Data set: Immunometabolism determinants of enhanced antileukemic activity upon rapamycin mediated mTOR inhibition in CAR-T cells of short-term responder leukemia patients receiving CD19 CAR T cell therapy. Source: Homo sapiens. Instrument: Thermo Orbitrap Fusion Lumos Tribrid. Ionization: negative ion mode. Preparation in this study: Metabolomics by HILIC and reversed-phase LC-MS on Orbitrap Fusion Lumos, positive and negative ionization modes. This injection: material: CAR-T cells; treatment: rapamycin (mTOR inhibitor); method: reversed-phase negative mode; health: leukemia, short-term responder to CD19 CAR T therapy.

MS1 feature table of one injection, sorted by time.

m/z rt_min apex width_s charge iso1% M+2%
240.9024 17.90 8.8e4 6 - - -
116.9215 17.90 7.7e4 8 - - -
246.8642 17.90 7.6e4 19 - - -
261.8745 17.90 7.5e4 5 - - -
163.9288 17.90 7.5e4 13 - - -
208.9350 17.90 6.6e4 41 - - -
212.9108 17.91 1.4e5 15 - - -
283.8558 17.91 7.3e4 14 - - -
174.9264 17.91 7.1e4 7 - - -
145.9238 17.92 1.1e5 13 - - -
163.8975 17.93 6.0e5 14 - - -
119.9075 17.93 4.9e5 14 - - -
165.8945 17.93 2.0e5 13 - - -
140.9863 17.93 1.8e5 14 - - -
121.9046 17.93 1.6e5 13 - - -
329.8386 17.93 1.2e5 20 - - -
101.9338 17.93 8.6e4 12 - - -
311.8336 17.93 8.3e4 19 - - -
164.8976 17.93 7.3e4 12 - - -
116.9325 17.94 1.1e5 8 - - -
116.9314 17.94 8.8e4 3 - - -
185.0126 17.94 7.9e4 14 - - -
127.8703 17.95 4.8e5 55 - - -
258.8191 17.95 7.3e4 6 - - -
125.8732 17.96 7.0e5 53 - - -
160.8422 17.96 6.3e5 7 - - -
157.8631 17.96 4.8e5 38 - - -
163.8470 17.96 3.5e5 10 - - -
174.8873 17.96 2.1e5 6 - - -
165.8440 17.96 1.1e5 9 - - -
135.8948 17.96 9.6e4 11 - - -
129.8673 17.96 7.3e4 43 - - -
193.8158 17.97 5.0e5 5 - - -
241.7936 17.97 4.6e5 5 - - -
153.8687 17.97 3.4e5 9 - - -
259.8162 17.97 3.3e5 6 - - -
243.7905 17.97 3.1e5 5 - - -
277.7702 17.97 3.0e5 4 1 15 102
203.8444 17.97 2.4e5 11 - - -
136.8918 17.97 2.4e5 11 - - -
179.8411 17.97 2.3e5 6 - - -
196.8115 17.97 1.9e5 5 - - -
177.8450 17.97 1.3e5 6 - - -
184.9160 17.97 1.2e5 11 - - -
119.9470 17.97 1.1e5 41 - - -
281.7642 17.97 1.0e5 4 - - -
246.8865 17.97 9.7e4 12 - - -
203.7991 17.97 9.2e4 5 - - -
176.8844 17.97 7.7e4 5 - - -
301.8049 17.97 7.5e4 7 - - -
319.8099 17.97 7.3e4 7 - - -
441.6816 17.97 6.8e4 3 - - -
439.6848 17.97 6.7e4 3 - - -
161.8500 17.98 3.6e5 11 - - -
256.8464 17.98 3.4e5 6 - - -
297.7335 17.98 3.3e5 5 1 14 48
217.8540 17.98 2.7e5 5 - - -
295.7366 17.98 2.5e5 5 1 15 -
404.0569 17.98 2.4e5 10 1 22 103
251.8223 17.98 2.4e5 7 - - -
155.8658 17.98 2.0e5 9 - - -
181.8378 17.98 2.0e5 6 - - -
341.7190 17.98 1.3e5 5 1 27 66
214.8594 17.98 1.3e5 6 - - -
290.8539 17.98 1.2e5 11 - - -
316.7790 17.98 9.8e4 5 1 29 -
218.8526 17.98 8.8e4 5 - - -
323.7529 17.98 6.9e4 5 - - -
100.9337 17.99 6.8e5 13 - - -
161.9137 17.99 5.3e5 8 - - -
132.9235 17.99 4.1e5 13 - - -
201.9061 17.99 3.7e5 9 - - -
199.8507 17.99 1.3e5 10 - - -
268.8124 17.99 1.1e5 7 - - -
277.8211 17.99 1.1e5 10 - - -
287.7760 17.99 8.6e4 6 - - -
253.8194 17.99 8.0e4 6 - - -
408.0510 17.99 8.0e4 9 - - -
200.8589 17.99 7.5e4 9 - - -
338.7611 17.99 6.5e4 5 - - -
226.8241 18.00 2.3e5 9 - - -
278.8411 18.00 1.4e5 9 - - -
229.9014 18.00 8.6e4 17 - - -
282.8411 18.00 7.5e4 14 - - -
273.8271 18.01 3.5e5 12 - - -
234.8559 18.01 2.8e5 6 - - -
249.8489 18.01 2.6e5 4 - - -
209.9490 18.01 1.8e5 4 1 17 -
251.8459 18.01 1.8e5 3 - - -
225.9266 18.01 1.5e5 4 - - -
378.7785 18.01 9.0e4 18 - - -
259.8559 18.01 8.6e4 13 - - -
176.8370 18.01 6.6e4 10 - - -
232.8589 18.02 3.9e5 6 - - -
275.8241 18.02 3.3e5 12 - - -
245.8948 18.02 2.8e5 3 - - -
259.8776 18.02 1.9e5 4 - - -
224.9214 18.02 1.2e5 8 - - -
116.9338 18.02 1.1e5 6 - - -
261.8745 18.02 6.9e4 3 - - -
214.8800 18.03 1.5e5 7 - - -
269.9064 18.03 1.4e5 5 - - -
241.8992 18.03 8.7e4 5 - - -
231.8848 18.03 6.8e4 8 - - -
197.8521 18.04 6.6e4 7 - - -
199.0071 18.08 1.4e5 15 - - -
180.0337 18.08 1.0e5 7 - - -
135.9710 18.09 1.6e5 17 - - -
285.8529 18.11 7.6e4 11 - - -
283.8559 18.11 9.8e4 12 - - -
159.0075 18.15 8.0e4 72 - - -
144.9919 18.17 7.2e5 27 1 4 -
118.9925 18.17 1.1e5 28 - - -
162.9825 18.18 2.8e5 27 - - -
200.9980 18.18 9.2e4 28 - - -
342.8249 18.19 1.1e5 75 - - -
235.9149 18.24 6.9e4 57 - - -
498.7841 18.25 1.1e5 50 - - -
469.7813 18.25 7.1e4 44 - - -
223.9020 18.26 1.1e5 61 - - -
410.8126 18.27 7.5e4 58 - - -
420.8413 18.31 4.2e5 69 - - -
353.8558 18.31 8.8e4 60 - - -
488.8285 18.32 1.7e5 73 - - -
135.9020 18.33 3.6e5 82 - - -
424.1145 18.33 1.3e5 47 1 25 39
309.8567 18.34 8.9e4 58 - - -
118.9269 18.34 7.6e4 35 - - -
424.8183 18.36 1.5e5 72 - - -
235.9401 18.36 6.5e4 82 - - -
197.9025 18.38 2.8e5 73 - - -
227.8944 18.39 5.6e5 64 - - -
199.8989 18.39 1.3e5 69 - - -
350.8584 18.39 1.2e5 62 - - -
137.8990 18.40 1.1e5 81 - - -
208.9340 18.41 6.8e4 4 - - -
356.8306 18.44 1.9e5 67 - - -
